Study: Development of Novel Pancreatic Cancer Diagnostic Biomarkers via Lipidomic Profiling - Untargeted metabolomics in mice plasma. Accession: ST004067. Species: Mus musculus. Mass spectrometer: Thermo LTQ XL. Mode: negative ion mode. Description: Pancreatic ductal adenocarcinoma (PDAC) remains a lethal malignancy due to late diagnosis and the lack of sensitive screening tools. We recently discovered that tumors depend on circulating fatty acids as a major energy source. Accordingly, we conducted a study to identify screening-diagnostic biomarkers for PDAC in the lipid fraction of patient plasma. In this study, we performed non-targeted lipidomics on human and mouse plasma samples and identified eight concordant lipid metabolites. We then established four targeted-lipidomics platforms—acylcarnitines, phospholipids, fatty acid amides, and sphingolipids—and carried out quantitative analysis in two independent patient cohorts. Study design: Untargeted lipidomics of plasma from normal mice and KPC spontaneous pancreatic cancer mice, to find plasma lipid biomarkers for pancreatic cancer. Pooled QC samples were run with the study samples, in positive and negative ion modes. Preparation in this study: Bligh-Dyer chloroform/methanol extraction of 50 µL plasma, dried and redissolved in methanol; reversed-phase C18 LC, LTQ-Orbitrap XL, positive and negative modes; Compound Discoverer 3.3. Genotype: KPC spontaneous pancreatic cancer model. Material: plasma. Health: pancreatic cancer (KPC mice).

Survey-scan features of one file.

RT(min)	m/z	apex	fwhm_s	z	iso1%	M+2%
0.16	238.9	3.1e4	6	-	-	-
0.30	238.9	3.2e4	9	-	-	-
0.45	254.9	3.2e4	9	-	-	-
0.69	238.9	3.4e4	7	-	-	-
1.01	173.0	4.2e4	31	-	-	-
1.03	160.8	7.9e5	5	-	-	-
1.03	162.8	7.6e5	5	-	-	-
1.03	164.8	2.7e5	5	-	-	-
1.03	154.9	1.5e5	5	-	-	-
1.08	215.0	1.5e6	7	-	-	-
1.08	266.8	3.4e5	3	-	-	-
1.08	270.8	3.4e5	3	-	-	-
1.08	152.9	3.1e5	4	-	-	-
1.08	150.9	2.9e5	3	-	-	-
1.09	268.8	5.3e5	4	-	-	-
1.09	217.0	4.8e5	7	-	-	-
1.09	94.9	4.8e5	7	-	-	-
1.09	92.9	2.7e5	8	-	-	-
1.09	210.8	2.3e5	3	-	-	-
1.10	276.8	1.9e5	4	-	-	-
1.11	278.8	2.3e5	4	-	-	-
1.13	249.1	2.0e6	4	-	-	-
1.13	179.1	4.4e5	10	-	-	-
1.13	288.9	2.1e5	3	-	-	-
1.13	218.9	1.8e5	3	-	-	-
1.13	220.9	1.6e5	3	-	-	-
1.15	286.9	2.1e5	4	-	-	-
1.15	113.0	1.8e5	7	-	-	-
1.15	230.9	1.8e5	4	-	-	-
1.16	101.0	1.7e5	8	-	-	-
1.20	238.9	4.9e5	11	-	-	-
1.20	105.0	3.1e5	14	-	-	-
1.20	296.9	2.6e5	12	-	-	-
1.20	89.0	1.8e5	11	-	-	-
1.25	113.0	1.4e6	10	-	-	-
1.26	103.0	8.8e5	14	-	-	-
1.26	181.0	3.0e5	9	-	-	-
1.26	317.0	2.1e5	6	-	-	-
1.26	170.9	1.9e5	10	-	-	-
1.27	157.0	1.1e6	10	-	-	-
